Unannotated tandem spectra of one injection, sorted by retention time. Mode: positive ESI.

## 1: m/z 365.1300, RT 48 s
147.8353  0.19
153.9768  0.26
188.0709  0.24
243.1023  0.62
245.0653  0.27
251.0903  0.30
267.1559  0.09
275.0833  0.26
305.1778  0.09
337.0169  0.29
339.9463  0.14
341.3643  0.07
363.2270  0.24
365.1299  1.00

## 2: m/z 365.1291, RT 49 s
167.0718  0.10
173.9247  0.07
190.9946  0.07
199.8109  0.09
205.0952  0.08
223.0620  0.09
228.0478  0.07
278.3412  0.08
285.3043  0.08
305.0910  0.06
321.1318  0.07
334.9849  0.06
360.9320  0.06
365.1343  1.00

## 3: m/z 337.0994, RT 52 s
115.1286  0.66
163.1843  0.87
205.9825  0.92
224.0112  0.59
267.2731  0.72
291.1193  0.66
308.6962  1.00
318.0326  0.51
318.2208  0.48
319.8739  0.66
320.9890  0.59
321.3065  0.64
335.2079  0.70
335.2557  0.72

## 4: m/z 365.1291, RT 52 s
233.9282  0.12
243.0970  0.74
252.0880  0.98
281.1608  0.37
299.1269  0.74
304.7955  1.00
325.8714  0.74
332.7409  0.37
341.1657  0.88
348.1232  0.86
358.8477  0.95
363.0184  0.46

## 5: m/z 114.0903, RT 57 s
113.0177  0.48
113.0558  0.41
113.0706  0.50
113.1066  0.35
113.9761  0.52
114.0905  1.00

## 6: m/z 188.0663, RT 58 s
125.9915  0.18
128.9509  0.20
141.0896  0.23
141.9610  0.21
144.9815  0.14
145.1037  0.17
145.9609  0.15
146.0633  0.39
147.0571  0.20
165.9879  0.12
169.0834  0.23
172.0947  0.14
173.0831  0.12
188.0693  1.00

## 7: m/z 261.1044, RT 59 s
109.1018  0.89
124.0133  0.78
129.0730  0.78
133.0490  0.78
149.9652  0.76
156.0335  0.83
167.1130  0.78
181.1295  0.85
192.9442  0.83
195.1373  0.78
214.0906  0.83
217.9402  0.78
221.9338  0.81
243.1390  1.00

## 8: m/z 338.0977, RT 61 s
157.0845  0.61
180.9395  0.48
187.1009  0.49
205.0895  0.54
252.0723  0.35
272.9058  0.59
273.1096  0.32
285.2338  0.67
289.1904  0.15
313.0689  0.43
321.0106  1.00
321.3281  0.70
335.8817  0.46
336.1079  0.48

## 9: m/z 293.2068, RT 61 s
141.1275  0.32
154.9292  0.23
162.0650  0.37
181.0814  0.38
204.0192  0.40
245.0093  0.40
264.9193  0.29
274.0742  0.59
275.0768  0.42
279.1754  0.33
286.7451  0.42
291.0753  0.31
291.2146  0.32
293.2101  1.00

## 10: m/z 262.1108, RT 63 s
137.0458  0.69
142.0537  0.71
170.1422  0.56
176.0522  0.16
176.0707  0.22
178.8041  0.27
197.1277  0.42
221.0750  0.82
222.1861  0.80
223.9966  1.00
243.1345  0.65
244.9347  0.64
260.0247  0.53
262.1118  0.78

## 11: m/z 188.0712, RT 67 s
98.9745  0.22
102.9521  0.24
110.9788  0.25
121.9649  0.22
125.9863  0.27
143.0801  0.27
144.0849  0.20
146.0601  0.52
149.1012  0.20
152.1546  0.21
170.0875  0.21
171.1013  0.21
186.1379  0.27
188.0675  1.00

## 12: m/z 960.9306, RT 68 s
319.2299  0.49
592.1080  0.47
733.3271  0.77
748.6813  0.66
781.1293  0.73
786.9587  0.47
805.9098  0.54
809.9718  0.56
811.0881  0.60
825.5381  0.60
835.0239  0.56
865.4448  0.49
899.4994  0.66
957.9724  1.00

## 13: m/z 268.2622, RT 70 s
76.1055  0.63
113.1002  0.79
133.0972  0.47
153.0545  1.00
205.1464  0.81
224.9565  0.56
243.1932  0.77
247.2230  0.47
251.0998  0.49
265.7199  0.46
266.0997  0.70
266.1484  0.19
266.2458  0.58

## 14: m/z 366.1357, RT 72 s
154.9268  0.30
220.1025  0.34
260.0762  0.50
287.1162  0.27
293.9077  0.35
296.2736  0.40
304.1430  0.35
305.2374  0.30
315.1716  0.30
317.2066  0.37
329.0882  0.43
337.1672  0.34
346.9105  0.40
366.1379  1.00

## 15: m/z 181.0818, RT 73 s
97.9672  0.32
113.9635  0.23
119.0852  0.20
124.0533  0.37
140.9646  0.33
141.9569  1.00
146.0789  0.24
150.8075  0.21
159.9715  0.46
179.0703  0.21

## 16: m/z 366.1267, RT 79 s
173.0389  0.67
192.1133  0.48
227.0904  1.00
243.1043  0.69
279.9279  0.67
283.1338  0.71
301.1481  0.87
324.8094  0.44
332.0956  0.88
335.9660  0.77
341.2215  0.54
342.1707  0.52
357.2327  0.58
359.2556  0.44

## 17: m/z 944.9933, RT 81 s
567.8987  0.41
568.3873  0.39
663.2569  0.41
725.2493  0.37
740.3892  0.39
749.3085  0.31
767.9965  0.32
809.0212  0.44
829.8220  0.43
831.5258  0.36
856.9123  0.34
858.5561  0.39
885.1007  0.41
944.9971  1.00

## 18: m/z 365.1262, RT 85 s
121.1048  0.72
132.9916  0.72
167.0693  0.58
188.0218  0.80
189.0494  0.55
210.9859  0.80
226.8652  0.82
244.9158  0.85
300.3400  1.00
301.1511  0.55
305.2440  0.57
322.9570  0.68
323.1645  0.73
344.2794  0.58

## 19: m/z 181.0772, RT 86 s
97.9693  1.00
113.9634  0.63
124.0443  0.52
124.0643  0.24
131.9699  0.52
141.9611  0.83
142.9612  0.45
155.0382  0.61
159.9713  0.26
179.0915  0.55

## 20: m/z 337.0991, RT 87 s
173.0518  0.08
184.1637  0.12
223.0977  0.08
225.1075  0.12
258.9697  0.11
279.2253  0.09
298.8586  0.10
316.8200  0.09
318.2068  0.11
320.8929  0.10
321.3138  0.11
331.2180  0.10
334.7810  0.07
337.1036  1.00

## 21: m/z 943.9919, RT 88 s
342.3102  0.13
566.8176  0.16
577.9122  0.17
628.9788  0.12
682.5814  0.17
702.0729  0.14
734.0446  0.21
782.1313  0.19
810.9695  0.14
819.8584  0.20
839.9606  0.19
849.1167  0.12
941.9963  0.14
943.9957  1.00

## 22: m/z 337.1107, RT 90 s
203.9936  0.67
221.0127  0.43
221.1962  0.51
223.2463  0.62
232.8610  0.54
294.0882  1.00
294.2179  0.70
301.2651  0.43
303.8477  0.72
332.2330  0.18
335.1780  0.85
335.2363  0.54

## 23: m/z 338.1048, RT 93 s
141.9943  0.31
151.0152  0.37
199.1335  0.38
201.0903  0.30
222.0377  0.37
241.2419  0.33
271.1004  0.30
280.1074  0.40
285.2440  0.28
293.2322  0.35
311.9747  0.27
316.0695  0.33
317.1001  0.32
338.1071  1.00

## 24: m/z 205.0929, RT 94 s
117.0716  0.10
118.0644  0.20
124.9816  0.11
127.0550  0.10
143.0783  0.12
145.9346  0.11
146.0619  0.44
151.0617  0.10
156.0684  0.12
159.0922  0.18
170.0591  0.11
182.0200  0.12
188.0712  1.00
189.0752  0.11

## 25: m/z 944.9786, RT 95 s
529.3049  1.00
677.0134  0.98
742.4214  0.53
760.5133  0.63
765.7421  0.31
766.9653  0.53
768.1398  0.24
773.1291  0.49
833.2311  0.90
859.6060  0.61
860.7384  0.29
880.2694  0.67
939.6949  0.45
943.0842  0.51

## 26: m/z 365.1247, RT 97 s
110.9787  0.75
123.0421  1.00
205.0977  0.77
209.0848  0.85
210.0876  0.90
210.9048  0.83
225.9426  0.72
237.0066  0.80
248.8749  0.70
276.8422  0.93
298.2565  0.83
301.1405  0.85
347.3326  0.95
361.0490  0.70

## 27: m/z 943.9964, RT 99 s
163.0750  0.24
213.0754  0.25
323.2181  0.26
365.1376  0.24
384.0775  0.24
386.9811  0.22
564.0771  0.27
663.1284  0.21
750.0765  0.33
814.6634  0.22
836.3073  0.26
896.5295  0.22
937.0972  0.20
943.9895  1.00

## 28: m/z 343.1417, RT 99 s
104.8735  0.39
105.0320  0.97
163.0742  1.00
164.0703  0.49
165.0354  0.19
171.9408  0.44
183.1037  0.37
299.2475  0.25
301.1649  0.37
302.1535  0.27

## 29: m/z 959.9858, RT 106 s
184.0287  0.33
209.1167  0.40
333.1406  0.43
402.7930  0.29
629.9475  0.43
666.5516  0.27
676.2833  0.47
679.0241  0.37
681.9836  0.36
695.8585  0.32
729.6779  0.46
792.9616  0.40
872.1920  0.35
959.9861  1.00

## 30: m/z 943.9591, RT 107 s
449.6768  0.59
593.8484  0.15
596.8058  0.39
611.8510  0.28
695.8691  1.00
706.8802  0.63
721.2080  0.59
761.7762  0.61
777.1909  0.63
779.0508  0.57
886.1726  0.61
925.5994  0.20
942.2164  0.67

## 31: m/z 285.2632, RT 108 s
78.8772  1.00
107.0864  0.74
126.9720  0.84
139.1062  0.90
157.0845  0.86
171.1327  0.62
219.2174  0.96
225.2284  0.72
237.2214  0.82
245.0654  0.72
249.0510  0.78
250.9392  0.68
266.2492  0.66
283.1461  0.82

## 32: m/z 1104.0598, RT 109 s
181.0868  1.00
183.1009  0.93
184.1071  0.30
265.1495  0.42
341.0227  0.27
496.4678  0.42
646.5255  0.34
733.7053  0.39
825.6134  0.33
921.9762  0.35
929.0302  0.33
943.9159  0.38
943.9886  0.53
1098.0658  0.38

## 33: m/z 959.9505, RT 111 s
334.8504  0.18
455.8730  0.28
620.9981  0.22
695.4705  0.19
714.0106  0.18
730.9908  0.26
775.7827  0.20
780.4852  0.22
818.4008  0.17
827.4905  0.24
852.3218  0.20
879.1188  0.19
894.4517  0.30
959.9645  1.00

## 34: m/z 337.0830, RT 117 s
126.1346  1.00
181.0841  0.71
217.0421  0.75
225.1059  0.52
227.1111  0.37
227.1321  0.33
245.0000  0.81
291.1466  0.37
303.1890  0.75
309.0636  1.00
313.1499  0.38
314.1404  0.62
335.2254  0.92
335.2546  0.71

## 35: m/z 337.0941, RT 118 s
142.1272  0.69
193.1269  0.69
194.8650  0.61
212.8664  0.56
222.2187  0.64
228.1171  0.91
228.8813  0.60
230.7822  0.69
249.9218  0.67
258.8545  1.00
309.0287  0.57
311.1948  0.63
317.1461  0.60
335.2109  0.55

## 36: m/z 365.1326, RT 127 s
174.8999  0.11
177.1788  0.09
198.1936  0.09
208.2454  0.10
224.9386  0.13
246.1696  0.09
251.0778  0.13
269.1017  0.12
287.0787  0.09
301.1510  0.09
305.0215  0.08
347.8597  0.09
363.2081  0.08
365.1351  1.00

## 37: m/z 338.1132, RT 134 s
105.0815  0.16
159.1166  0.19
223.1066  0.23
266.1485  0.11
269.9382  0.26
285.7315  0.24
300.8576  0.30
303.1439  0.19
318.1464  0.17
318.1819  0.14
319.3403  0.13
319.9310  0.13
322.3278  0.14
338.1137  1.00

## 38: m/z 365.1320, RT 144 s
135.9413  0.11
139.9691  0.08
169.8775  0.07
201.9861  0.12
206.9008  0.14
230.9698  0.09
253.1195  0.10
299.1204  0.12
299.1858  0.08
305.2477  0.09
331.1711  0.11
341.1956  0.08
363.3033  0.10
365.1349  1.00

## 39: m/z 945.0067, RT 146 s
334.2060  0.65
601.0583  0.55
645.0486  0.61
693.1732  0.69
712.1237  0.65
720.9944  0.61
733.3549  0.45
809.2251  0.88
815.1412  0.69
827.4959  1.00
853.5364  0.75
855.9396  0.63
878.4045  0.78
880.2814  0.55

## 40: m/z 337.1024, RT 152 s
125.1086  0.11
138.9022  0.08
144.8619  0.08
177.8766  0.11
218.1609  0.08
274.1734  0.10
293.1780  0.08
297.0382  0.10
313.2951  0.11
318.2746  0.12
321.3178  0.09
323.2186  0.08
335.1785  0.10
337.1055  1.00

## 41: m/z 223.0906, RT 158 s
105.0753  0.16
106.1471  0.17
121.0631  0.15
154.9216  0.22
159.0186  0.17
159.9662  0.19
174.1294  0.21
175.1157  0.19
180.9447  0.18
181.9903  0.22
204.0361  0.15
207.0923  0.19
211.0522  0.17
223.0905  1.00

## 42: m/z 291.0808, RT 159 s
123.0449  0.59
139.0395  1.00
140.1033  0.22
147.0431  0.33
148.9920  0.19
161.0684  0.20
161.9233  0.23
165.0565  0.35
170.9792  0.23
184.9669  0.19
207.0740  0.25
231.0606  0.20
274.0909  0.19
280.0742  0.19

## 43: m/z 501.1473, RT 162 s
101.0266  1.00
127.0887  0.57
172.9838  0.61
191.0305  0.54
212.0860  0.77
283.1503  0.80
333.0935  0.61
336.0314  0.89
348.2981  0.79
383.0954  0.64
407.1068  0.79
452.1578  0.93
467.1306  0.64
499.5457  0.77

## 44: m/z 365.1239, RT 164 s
140.9953  0.86
160.9674  1.00
162.0728  0.81
167.0669  0.48
217.1654  0.60
225.1628  0.55
236.2906  0.47
237.1204  0.65
243.0974  0.67
248.1537  0.62
253.0879  0.57
303.0540  0.78
317.7137  0.55
319.1414  0.55

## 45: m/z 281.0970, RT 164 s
108.0422  1.00
135.1187  0.77
153.0891  0.89
165.1660  0.79
177.1578  0.70
179.0011  0.96
189.0277  0.75
213.0785  0.77
219.1055  0.94
235.0592  0.85
251.0939  0.53
261.1911  0.57
263.0891  0.98
268.0679  0.77

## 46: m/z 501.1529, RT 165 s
137.0650  0.79
139.0453  0.74
242.0403  0.91
243.8769  0.79
245.0283  0.74
285.1030  0.74
299.1308  0.78
303.1234  0.74
336.0572  1.00
416.9688  0.78
434.5284  1.00
436.9090  0.78
484.1853  0.91
494.4789  0.74

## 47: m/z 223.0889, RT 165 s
113.9635  0.88
119.9839  1.00
120.8817  0.42
143.9960  0.94
165.1072  0.77
167.1106  0.12
184.0613  0.50
205.9457  0.85
206.0857  0.81
207.1185  0.79
208.1337  0.71
221.0751  0.63
221.1741  0.92

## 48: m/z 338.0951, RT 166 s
136.0109  0.85
184.0747  0.73
224.9418  0.84
231.0787  0.95
238.0899  0.76
246.0761  0.80
249.8999  0.84
273.0769  0.73
301.0961  0.78
303.2411  1.00
304.8480  0.87
308.3854  0.78
322.1816  0.80
336.1519  0.84

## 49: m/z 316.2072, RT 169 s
102.0918  0.32
128.1027  0.34
133.0285  0.38
153.0473  0.31
154.0585  0.33
163.1108  0.41
188.0712  0.35
194.0575  0.31
197.1026  0.38
211.0989  0.31
219.9815  0.42
223.1009  0.37
270.0628  0.75
316.2110  1.00

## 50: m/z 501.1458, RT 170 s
137.0645  1.00
143.0018  0.55
151.0447  0.58
228.0812  0.67
295.1100  0.54
379.0820  0.52
413.0317  0.55
417.0784  0.65
417.8226  0.69
450.7963  0.56
483.1347  0.55
484.9081  0.62
499.1591  0.75
499.2169  0.65

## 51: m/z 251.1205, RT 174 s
107.0473  0.93
122.9915  0.61
133.9691  0.76
159.0490  1.00
160.0395  0.89
189.0961  0.50
200.0616  0.85
207.0612  0.85
211.9905  0.69
246.2792  0.63
247.2077  0.39
249.1034  0.98
249.1580  0.91

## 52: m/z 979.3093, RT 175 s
152.0271  0.19
206.0542  0.21
208.0676  0.24
305.1052  0.20
311.1493  0.18
323.0539  0.18
410.2252  0.24
427.0471  0.19
498.0080  0.18
501.1566  1.00
501.2200  0.21
502.1581  0.29
640.1447  0.24
737.2356  0.19

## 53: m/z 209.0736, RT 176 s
91.9938  0.72
119.0907  0.45
133.1663  0.14
135.9529  0.36
146.9342  0.37
148.9338  0.55
153.0744  0.48
169.1132  0.43
176.9619  0.55
194.1240  0.49
207.0554  0.24
207.1004  1.00
207.1356  0.52

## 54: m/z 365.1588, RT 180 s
83.0878  0.76
123.0401  0.75
165.0561  0.62
189.0387  0.79
209.0938  0.93
241.0782  0.72
271.0678  0.62
297.7760  0.66
299.0723  0.63
301.1411  0.62
347.1292  0.76
347.9752  0.66
354.9302  0.59
363.1226  1.00

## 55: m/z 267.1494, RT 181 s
117.0760  0.38
128.0667  0.44
145.0632  0.44
191.0692  0.34
203.1051  0.35
204.1900  0.44
213.1251  0.37
221.1136  0.42
242.7500  0.38
247.1421  0.38
249.1095  1.00
249.1549  0.39
251.1697  0.36
265.1399  0.36

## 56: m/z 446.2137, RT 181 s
105.0694  0.29
112.0424  0.42
121.0656  0.32
149.8144  0.34
161.0609  0.32
189.0825  0.27
200.1236  0.31
236.1285  0.32
247.1328  0.66
265.1436  1.00
267.1596  0.57
297.1376  0.31
394.1681  0.28
395.1605  0.29

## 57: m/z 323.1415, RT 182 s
131.0889  0.67
178.9771  0.60
209.0822  0.66
250.0761  0.69
255.8405  0.59
267.2766  0.56
276.1641  0.84
284.0587  0.52
287.0823  0.53
290.0882  0.77
303.0921  0.66
305.1434  0.69
321.1301  1.00
323.1441  0.92

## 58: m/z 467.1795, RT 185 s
238.0992  0.74
249.0764  0.72
249.1141  0.76
267.1564  1.00
291.1572  0.94
295.1169  0.94
297.1651  0.72
354.1022  0.72
365.2028  0.61
374.1497  0.85
398.2526  0.70
406.0516  0.89
416.1402  0.61
441.9323  0.78

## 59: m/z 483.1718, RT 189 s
143.0232  0.55
181.0512  1.00
191.1213  0.63
225.0612  0.58
249.0919  0.59
263.1505  0.69
353.1438  0.64
359.1234  0.60
398.8961  0.72
406.1757  0.55
411.1730  0.54
439.5086  0.65
443.6743  0.60
479.9811  0.60

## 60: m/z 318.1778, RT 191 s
93.0678  0.44
150.0605  0.51
160.9901  0.44
192.0856  0.44
199.1392  0.45
277.0447  0.47
284.1896  0.46
299.1480  0.48
302.1642  0.51
305.0948  0.46
311.9222  0.49
316.1299  0.51
316.2202  0.65
318.1767  1.00

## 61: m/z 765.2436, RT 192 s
162.1057  0.36
265.0977  0.42
267.1530  0.35
290.1560  0.35
335.1236  0.34
410.1969  0.35
415.2675  0.59
424.2015  0.38
440.1557  0.33
468.1207  0.32
490.1377  0.45
493.0944  0.39
762.0404  0.40
765.2484  1.00

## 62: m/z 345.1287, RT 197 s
121.0632  0.42
137.0597  0.40
162.8261  0.40
163.0758  0.66
173.1408  0.43
181.0489  1.00
183.0634  0.43
211.0787  0.75
225.0894  0.46
225.7603  0.39
234.1079  0.38
251.1378  0.45
273.0860  0.40
298.1158  0.42

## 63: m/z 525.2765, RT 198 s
132.0592  0.76
133.0697  0.65
137.0642  0.68
174.0665  0.82
196.0922  0.61
201.0903  0.56
219.1378  0.62
220.1062  1.00
279.1057  0.80
283.1559  0.99
284.1492  0.62
343.0877  0.80
503.2046  0.74
523.1778  0.61

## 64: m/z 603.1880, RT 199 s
123.0444  0.86
165.0534  0.84
201.0170  0.88
235.0866  0.97
289.1431  0.79
291.1162  1.00
295.0995  0.79
433.1891  0.88
467.2726  0.84
509.7308  0.81
519.1884  0.81
536.3895  0.84
538.5814  0.97
545.4624  0.84

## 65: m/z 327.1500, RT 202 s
104.0579  0.63
109.0999  0.55
137.0583  0.65
150.0630  0.49
155.1053  0.53
169.1003  0.57
181.0482  0.51
189.1236  0.54
215.1055  0.49
267.2670  1.00
282.0932  0.58
287.1264  0.49
295.1282  0.92
325.1983  0.99

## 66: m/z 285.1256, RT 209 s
91.0798  0.14
145.1088  0.18
181.0468  0.14
189.0442  0.13
202.0315  0.12
220.2148  0.13
225.2167  0.12
231.2635  0.12
243.0385  0.13
257.2466  0.15
265.2762  0.16
268.1985  0.17
275.0739  0.13
285.1296  1.00

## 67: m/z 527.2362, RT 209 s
183.9993  0.23
209.0565  0.28
217.0834  0.24
267.1527  1.00
268.1704  0.24
289.1807  0.29
305.0947  0.25
313.0940  0.24
327.1560  0.35
343.1029  0.27
343.1471  0.34
359.1576  0.26
408.1721  0.23
414.2099  0.24

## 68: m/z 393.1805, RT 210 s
95.9430  0.57
107.0494  0.63
117.0567  0.60
133.0928  0.79
141.1656  0.63
181.0843  0.57
193.0828  0.67
209.0508  0.66
227.1744  0.61
270.0825  0.74
297.0793  0.64
344.9708  0.93
375.2516  0.60
391.1728  1.00

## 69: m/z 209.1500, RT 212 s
105.0714  0.67
109.0645  0.78
123.0445  0.76
133.0308  0.71
133.0803  1.00
133.1006  0.88
136.0852  0.88
149.0576  0.76
157.1046  0.88
167.0848  0.95
168.8958  0.67
173.1278  0.72
181.0842  0.67
191.0718  0.71

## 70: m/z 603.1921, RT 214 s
124.0777  0.57
191.0719  0.65
191.1572  0.57
203.1334  0.56
228.0752  0.55
307.1566  0.74
337.2038  0.61
352.1871  0.61
361.2237  0.56
415.1680  1.00
495.9227  0.70
510.6707  0.71
521.7814  0.60
599.3326  0.60

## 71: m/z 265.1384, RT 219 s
111.0418  0.10
122.9892  0.07
125.0564  0.09
159.1091  0.08
191.1020  0.15
205.0782  0.08
209.0793  0.09
231.1434  0.10
236.9395  0.09
249.1139  0.12
263.0729  0.09
263.1228  0.14
263.1593  0.08
265.1419  1.00

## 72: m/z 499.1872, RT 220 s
119.0655  0.15
209.0820  0.15
222.1324  0.16
258.0895  0.15
261.1103  0.15
343.1243  0.15
369.1724  0.21
369.6812  0.16
387.1533  0.17
405.1450  0.15
461.8497  0.15
471.2430  0.17
497.1773  0.29
499.1936  1.00

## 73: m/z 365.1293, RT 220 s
95.0753  0.79
103.0511  0.84
137.0247  0.81
199.0772  0.76
203.7832  0.73
228.0838  0.86
267.1071  0.75
317.0112  0.79
327.1049  0.71
332.1167  0.75
345.1106  0.90
349.1452  0.70
349.1935  0.78
363.1782  1.00

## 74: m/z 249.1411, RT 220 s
114.0441  0.88
135.0470  0.65
135.0769  0.85
141.0660  0.65
168.0998  0.50
169.0508  0.48
173.1198  0.67
182.0790  0.88
185.1346  0.70
229.1401  0.91
229.2184  0.58
233.1647  0.58
247.0947  1.00
247.1197  0.64

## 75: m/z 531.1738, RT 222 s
151.0470  0.77
165.0560  0.71
188.0820  1.00
192.9831  0.71
249.0731  0.79
265.1366  0.97
367.9882  0.77
405.1534  0.71
414.1568  0.90
433.6739  0.73
434.1175  0.73
465.2527  0.79
466.7006  0.81
521.1448  0.77

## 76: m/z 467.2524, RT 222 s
123.0091  0.37
195.2209  0.42
198.0537  0.41
227.1082  0.39
265.1463  0.37
266.0415  0.37
269.0627  0.42
289.1364  0.40
313.7068  0.47
384.1441  0.44
394.2586  0.43
397.1172  0.37
465.2314  0.65
467.2581  1.00

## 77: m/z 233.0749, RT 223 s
147.0789  0.86
150.9737  0.66
167.0720  0.54
172.0531  0.86
173.1121  0.56
175.8806  0.36
177.0916  0.83
188.1557  0.73
197.1137  0.64
203.1702  0.76
215.9674  0.39
229.1825  0.61
231.0994  1.00
231.1331  0.81

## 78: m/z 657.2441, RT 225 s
180.7815  0.16
181.0509  1.00
199.0605  0.36
251.0874  0.16
253.0940  0.16
297.1476  0.26
297.1888  0.19
343.0984  0.32
397.1606  0.17
426.8700  0.16
490.0800  0.19
512.7999  0.17
513.2552  0.19
549.1733  0.17

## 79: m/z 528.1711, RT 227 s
149.0915  0.62
167.8574  0.57
181.0491  1.00
185.0863  0.55
199.0631  0.55
205.2092  0.52
290.0743  0.49
319.1846  0.60
319.2282  0.53
320.1516  0.52
321.1260  0.58
349.1341  0.61
423.1972  0.67
525.3052  0.61

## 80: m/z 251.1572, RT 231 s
108.8859  0.36
134.0636  0.49
147.0597  0.54
149.0140  0.35
189.0880  0.34
211.1654  0.35
215.0296  0.45
217.1601  0.46
217.1948  0.49
230.9729  0.36
233.1104  0.47
233.1529  0.38
249.1145  0.72
249.1420  1.00

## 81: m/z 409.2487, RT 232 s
123.0092  0.27
138.0566  0.28
163.1159  0.27
179.0118  0.26
224.1009  0.40
237.1082  0.27
265.1432  0.29
299.1102  0.49
328.1754  0.32
374.2459  0.28
386.1129  0.47
390.2264  0.30
391.2493  0.33
407.2085  1.00

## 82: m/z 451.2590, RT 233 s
135.0492  0.36
159.1140  0.35
211.0696  0.36
245.1494  0.40
339.0954  0.42
391.1227  0.43
393.0499  0.36
417.2607  0.33
431.2934  0.37
435.3122  0.37
449.1617  0.41
449.2109  0.59
449.2523  0.44
451.2572  1.00

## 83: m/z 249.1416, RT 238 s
100.9366  1.00
115.0411  0.54
135.0527  0.48
151.0519  0.48
182.0711  0.54
203.1106  0.67
207.1012  0.39
209.9667  0.46
210.1196  0.42
221.0690  0.70
231.1543  0.67
237.0835  0.39
245.8107  0.45
247.1334  0.93

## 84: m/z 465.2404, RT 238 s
137.0598  0.38
184.9804  0.36
249.1470  0.38
278.0360  0.36
281.0876  0.37
296.0988  0.36
308.0184  0.39
392.3087  0.41
403.0728  0.47
407.2513  0.41
408.2159  0.44
438.1660  0.36
454.2382  0.41
465.2397  1.00

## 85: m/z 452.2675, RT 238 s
207.0926  0.64
237.1019  0.54
289.1837  0.65
327.1988  0.56
351.1868  0.58
351.2164  0.59
352.1682  0.56
407.2152  0.63
414.2539  0.70
435.1631  0.57
446.9293  0.59
450.2173  0.65
450.2595  1.00
452.2706  0.58

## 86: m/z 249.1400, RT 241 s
103.8873  0.76
115.0069  0.69
141.0684  0.65
170.0564  0.47
193.0410  0.84
209.0821  1.00
211.0639  0.69
218.1283  0.53
219.1318  0.57
229.0829  0.69
247.1216  0.63

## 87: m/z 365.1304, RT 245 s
139.8373  0.11
141.0544  0.09
181.0494  0.09
193.1187  0.09
226.8415  0.10
292.1701  0.12
293.1030  0.10
300.1920  0.11
308.1724  0.10
315.0304  0.10
316.7212  0.10
358.9614  0.09
363.1787  0.17
365.1352  1.00

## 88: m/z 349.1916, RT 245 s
90.0909  0.73
93.0755  0.77
160.9902  0.67
201.1131  0.79
210.1428  0.53
223.0296  0.56
235.0574  0.68
242.1115  0.52
257.1571  0.65
264.1169  0.52
275.2059  0.58
283.1572  0.52
317.8238  0.58
347.1354  1.00

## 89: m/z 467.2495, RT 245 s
161.0963  0.75
167.0669  0.62
170.0696  0.64
195.1348  0.59
249.1200  0.63
277.1011  0.75
351.2316  0.67
366.1466  0.60
388.3768  0.66
433.7612  0.78
447.2537  0.68
465.1671  0.59
465.1993  1.00
465.2449  0.92

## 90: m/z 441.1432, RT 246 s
102.0686  0.14
123.0357  0.11
157.0846  0.13
185.1023  0.12
188.1121  0.14
251.1203  0.17
299.1170  0.10
340.1193  0.12
349.0081  0.10
382.1029  0.12
385.0811  0.11
406.2184  0.12
439.2415  0.23
441.1490  1.00

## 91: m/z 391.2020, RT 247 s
171.0365  0.64
177.0546  0.67
191.1104  0.62
206.0914  0.56
208.9126  0.59
227.0603  0.67
232.0722  0.60
234.1051  0.55
239.2184  0.58
252.1010  0.60
355.1628  0.58
375.2167  1.00
380.2998  0.59
389.1980  0.94

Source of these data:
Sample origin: Homo sapiens
Acquired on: maXis
Method: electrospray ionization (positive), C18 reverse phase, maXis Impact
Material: skin swab
Extract: ethanol-water (1:1)
Clinical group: healthy
Project: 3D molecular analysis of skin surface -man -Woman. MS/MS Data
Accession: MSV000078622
